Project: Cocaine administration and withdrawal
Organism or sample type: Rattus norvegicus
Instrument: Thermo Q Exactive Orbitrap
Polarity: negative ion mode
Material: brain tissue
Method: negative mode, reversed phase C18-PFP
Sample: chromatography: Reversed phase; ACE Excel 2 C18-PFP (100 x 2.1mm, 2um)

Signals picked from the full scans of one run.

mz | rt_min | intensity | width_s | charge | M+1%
482.2 | 5.17 | 1.6e4 | 2 | - | -
939.7 | 5.17 | 1.5e4 | 4 | - | -
727.2 | 5.17 | 1.3e4 | 2 | - | -
978.8 | 5.17 | 1.3e4 | 3 | - | -
589.6 | 5.17 | 1.3e4 | 2 | - | -
485.3 | 5.17 | 1.2e4 | 3 | - | -
897.4 | 5.17 | 1.2e4 | 4 | - | -
675.5 | 5.17 | 1.1e4 | 2 | - | -
873.3 | 5.17 | 1.1e4 | 5 | - | -
914.2 | 5.17 | 1.1e4 | 2 | - | -
203.2 | 5.17 | 9.0e3 | 2 | - | -
889.5 | 5.17 | 8.7e3 | 3 | - | -
401.1 | 5.17 | 8.7e3 | 9 | - | -
609.2 | 5.17 | 8.4e3 | 10 | - | -
95.0 | 5.17 | 8.2e3 | 12 | - | -
484.4 | 5.17 | 7.5e3 | 8 | - | -
963.0 | 5.17 | 7.3e3 | 7 | - | -
324.3 | 5.17 | 7.3e3 | 3 | - | -
619.0 | 5.17 | 6.3e3 | 4 | - | -
837.7 | 5.17 | 6.0e3 | 5 | - | -
748.6 | 5.17 | 5.8e3 | 2 | - | -
363.0 | 5.17 | 2.2e4 | 2 | - | -
766.7 | 5.17 | 1.9e4 | 3 | 1 | 48
822.5 | 5.17 | 1.6e4 | 6 | - | -
244.7 | 5.17 | 1.0e4 | 1 | - | -
552.6 | 5.17 | 8.9e3 | 3 | - | -
975.4 | 5.17 | 8.1e3 | 5 | - | -
645.3 | 5.17 | 8.1e3 | 3 | - | -
649.9 | 5.17 | 7.5e3 | 4 | - | -
782.4 | 5.17 | 7.4e3 | 5 | - | -
743.2 | 5.17 | 7.1e3 | 7 | - | -
881.4 | 5.17 | 6.9e3 | 5 | - | -
866.2 | 5.17 | 6.4e3 | 4 | - | -
179.1 | 5.17 | 5.7e3 | 5 | - | -
263.2 | 5.18 | 2.6e4 | 2 | - | -
705.2 | 5.18 | 2.4e4 | 2 | 1 | 23
938.5 | 5.18 | 1.2e4 | 4 | - | -
741.3 | 5.18 | 1.1e4 | 2 | - | -
431.2 | 5.18 | 9.4e3 | 9 | - | -
788.0 | 5.18 | 8.4e3 | 3 | - | -
367.1 | 5.18 | 8.0e3 | 2 | - | -
894.6 | 5.18 | 7.9e3 | 2 | - | -
745.6 | 5.18 | 7.3e3 | 3 | - | -
824.5 | 5.18 | 7.2e3 | 2 | - | -
758.3 | 5.18 | 7.2e3 | 4 | - | -
954.1 | 5.18 | 6.9e3 | 2 | - | -
806.2 | 5.18 | 5.9e3 | 2 | - | -
384.3 | 5.19 | 1.7e4 | 2 | - | -
489.3 | 5.19 | 1.1e4 | 2 | - | -
895.6 | 5.19 | 1.1e4 | 2 | - | -
751.7 | 5.19 | 9.2e3 | 3 | - | -
632.6 | 5.19 | 9.2e3 | 4 | - | -
427.4 | 5.19 | 8.9e3 | 3 | - | -
871.4 | 5.19 | 5.9e3 | 4 | - | -
699.3 | 5.19 | 5.7e3 | 8 | - | -
446.3 | 5.19 | 3.1e4 | 2 | - | -
291.3 | 5.19 | 2.4e4 | 2 | - | -
417.2 | 5.19 | 1.8e4 | 3 | - | -
370.4 | 5.19 | 1.7e4 | 2 | - | -
235.2 | 5.19 | 1.4e4 | 4 | - | -
473.1 | 5.19 | 1.1e4 | 2 | - | -
949.9 | 5.19 | 1.0e4 | 5 | - | -
792.0 | 5.19 | 9.5e3 | 4 | - | -
429.3 | 5.19 | 9.0e3 | 5 | - | -
264.2 | 5.19 | 8.9e3 | 4 | - | -
433.3 | 5.19 | 8.5e3 | 9 | - | -
880.3 | 5.19 | 7.8e3 | 5 | - | -
825.4 | 5.19 | 7.6e3 | 5 | 1 | 51
483.2 | 5.19 | 7.1e3 | 8 | - | -
566.2 | 5.19 | 6.9e3 | 4 | - | -
757.1 | 5.19 | 6.2e3 | 4 | - | -
898.4 | 5.19 | 5.8e3 | 8 | - | -
267.2 | 5.20 | 2.1e4 | 3 | - | -
864.9 | 5.20 | 1.1e4 | 4 | - | -
864.0 | 5.20 | 8.2e3 | 3 | - | -
930.5 | 5.20 | 7.8e3 | 4 | - | -
879.1 | 5.20 | 7.0e3 | 3 | - | -
440.5 | 5.20 | 6.9e3 | 2 | - | -
455.3 | 5.20 | 6.8e3 | 2 | - | -
529.0 | 5.20 | 6.2e3 | 4 | - | -
923.5 | 5.20 | 6.1e3 | 3 | - | -
348.4 | 5.20 | 6.0e3 | 6 | - | -
882.8 | 5.20 | 5.9e3 | 5 | - | -
287.1 | 5.21 | 2.2e4 | 3 | - | -
387.1 | 5.21 | 2.1e4 | 3 | 1 | 39
541.3 | 5.21 | 1.9e4 | 2 | - | -
624.9 | 5.21 | 1.2e4 | 5 | - | -
649.1 | 5.21 | 1.1e4 | 4 | - | -
945.2 | 5.21 | 1.1e4 | 5 | 1 | 56
383.4 | 5.21 | 8.7e3 | 4 | - | -
730.6 | 5.21 | 8.1e3 | 7 | - | -
568.6 | 5.21 | 8.0e3 | 5 | - | -
507.3 | 5.21 | 6.9e3 | 5 | - | -
748.4 | 5.21 | 6.7e3 | 7 | - | -
198.3 | 5.21 | 6.7e3 | 2 | - | -
209.1 | 5.21 | 6.3e3 | 3 | - | -
625.4 | 5.21 | 6.0e3 | 7 | - | -
897.0 | 5.21 | 5.8e3 | 5 | - | -
966.6 | 5.21 | 5.7e3 | 2 | - | -
243.2 | 5.21 | 2.4e4 | 2 | 1 | 22
461.3 | 5.21 | 2.1e4 | 2 | - | -
932.5 | 5.21 | 1.5e4 | 3 | - | -
565.3 | 5.21 | 1.4e4 | 2 | - | -
863.4 | 5.21 | 1.3e4 | 10 | - | -
145.0 | 5.21 | 1.3e4 | 4 | - | -
658.9 | 5.21 | 1.1e4 | 4 | - | -
771.4 | 5.21 | 9.2e3 | 4 | - | -
219.2 | 5.21 | 9.0e3 | 3 | - | -
454.3 | 5.21 | 8.6e3 | 4 | - | -
354.5 | 5.21 | 7.5e3 | 2 | - | -
778.3 | 5.21 | 6.0e3 | 7 | - | -
451.1 | 5.22 | 3.3e4 | 2 | - | -
939.3 | 5.22 | 3.2e4 | 4 | - | -
403.3 | 5.22 | 2.6e4 | 2 | 1 | 22
306.2 | 5.22 | 2.3e4 | 2 | - | -
371.1 | 5.22 | 2.3e4 | 2 | - | -
357.1 | 5.22 | 2.2e4 | 3 | - | -
688.6 | 5.22 | 2.1e4 | 4 | 1 | 65
356.4 | 5.22 | 2.0e4 | 2 | - | -
452.0 | 5.22 | 1.7e4 | 2 | - | -
873.8 | 5.22 | 1.7e4 | 3 | - | -
270.4 | 5.22 | 1.3e4 | 4 | - | -
841.6 | 5.22 | 1.1e4 | 4 | - | -
239.2 | 5.22 | 1.1e4 | 1 | - | -
710.2 | 5.22 | 8.5e3 | 2 | - | -
490.9 | 5.22 | 8.3e3 | 5 | - | -
633.7 | 5.22 | 7.8e3 | 2 | - | -
595.0 | 5.22 | 7.8e3 | 4 | - | -
411.2 | 5.22 | 7.7e3 | 6 | - | -
187.1 | 5.22 | 7.2e3 | 8 | - | -
812.2 | 5.22 | 7.2e3 | 7 | - | -
363.2 | 5.22 | 6.2e3 | 3 | - | -
669.0 | 5.22 | 5.7e3 | 6 | - | -
663.3 | 5.23 | 2.9e4 | 2 | 1 | 27
685.4 | 5.23 | 2.2e4 | 2 | - | -
457.4 | 5.23 | 2.2e4 | 2 | - | -
158.2 | 5.23 | 1.1e4 | 2 | - | -
491.4 | 5.23 | 1.1e4 | 6 | - | -
349.2 | 5.23 | 1.0e4 | 4 | - | -
971.1 | 5.23 | 1.0e4 | 5 | - | -
197.1 | 5.23 | 9.9e3 | 2 | - | -
453.2 | 5.23 | 9.1e3 | 4 | - | -
762.8 | 5.23 | 7.8e3 | 4 | - | -
535.2 | 5.23 | 7.0e3 | 5 | - | -
644.0 | 5.23 | 6.5e3 | 4 | - | -
629.4 | 5.23 | 2.4e4 | 7 | - | -
865.6 | 5.23 | 2.1e4 | 2 | - | -
443.2 | 5.23 | 2.0e4 | 3 | - | -
747.4 | 5.23 | 1.9e4 | 4 | - | -
770.6 | 5.23 | 1.8e4 | 4 | - | -
413.5 | 5.23 | 1.7e4 | 2 | - | -
793.2 | 5.23 | 1.6e4 | 2 | - | -
729.6 | 5.23 | 1.5e4 | 3 | - | -
855.5 | 5.23 | 1.4e4 | 7 | - | -
918.5 | 5.23 | 1.4e4 | 2 | - | -
361.9 | 5.23 | 1.3e4 | 2 | - | -
539.4 | 5.23 | 1.3e4 | 3 | - | -
583.4 | 5.23 | 1.3e4 | 3 | - | -
516.3 | 5.23 | 1.3e4 | 3 | - | -
676.1 | 5.23 | 1.3e4 | 2 | - | -
992.8 | 5.23 | 9.9e3 | 3 | - | -
392.1 | 5.23 | 9.4e3 | 1 | - | -
844.1 | 5.23 | 9.3e3 | 3 | - | -
651.5 | 5.23 | 8.8e3 | 4 | - | -
582.2 | 5.23 | 8.2e3 | 3 | - | -
988.0 | 5.23 | 7.9e3 | 3 | - | -
756.0 | 5.23 | 7.8e3 | 7 | - | -
829.1 | 5.23 | 7.3e3 | 3 | - | -
441.3 | 5.24 | 4.1e4 | 2 | 1 | 36
821.6 | 5.24 | 4.0e4 | 7 | - | -
435.3 | 5.24 | 2.7e4 | 2 | 1 | 25
902.4 | 5.24 | 2.3e4 | 5 | 1 | 61
473.4 | 5.24 | 2.3e4 | 3 | - | -
340.4 | 5.24 | 1.9e4 | 8 | - | -
465.6 | 5.24 | 1.7e4 | 2 | - | -
944.8 | 5.24 | 1.7e4 | 2 | - | -
101.0 | 5.24 | 1.4e4 | 4 | - | -
913.3 | 5.24 | 1.4e4 | 4 | 1 | 89
709.3 | 5.24 | 1.3e4 | 2 | - | -
523.3 | 5.24 | 1.3e4 | 2 | - | -
521.5 | 5.24 | 1.3e4 | 2 | - | -
512.6 | 5.24 | 1.2e4 | 4 | - | -
774.6 | 5.24 | 1.2e4 | 2 | - | -
842.5 | 5.24 | 1.2e4 | 3 | - | -
205.3 | 5.24 | 1.2e4 | 2 | - | -
800.9 | 5.24 | 1.1e4 | 5 | - | -
558.4 | 5.24 | 1.1e4 | 3 | - | -
713.4 | 5.24 | 1.1e4 | 1 | - | -
718.8 | 5.24 | 9.7e3 | 4 | - | -
912.2 | 5.24 | 9.6e3 | 5 | - | -
652.4 | 5.24 | 8.8e3 | 2 | - | -
920.1 | 5.24 | 8.8e3 | 5 | - | -
183.1 | 5.24 | 8.3e3 | 3 | - | -
896.0 | 5.24 | 8.1e3 | 4 | - | -
735.7 | 5.24 | 7.8e3 | 4 | - | -
484.5 | 5.24 | 7.6e3 | 4 | - | -
711.4 | 5.24 | 7.3e3 | 3 | - | -
342.4 | 5.24 | 7.0e3 | 6 | - | -
696.3 | 5.24 | 7.0e3 | 5 | - | -
745.3 | 5.24 | 6.7e3 | 4 | - | -
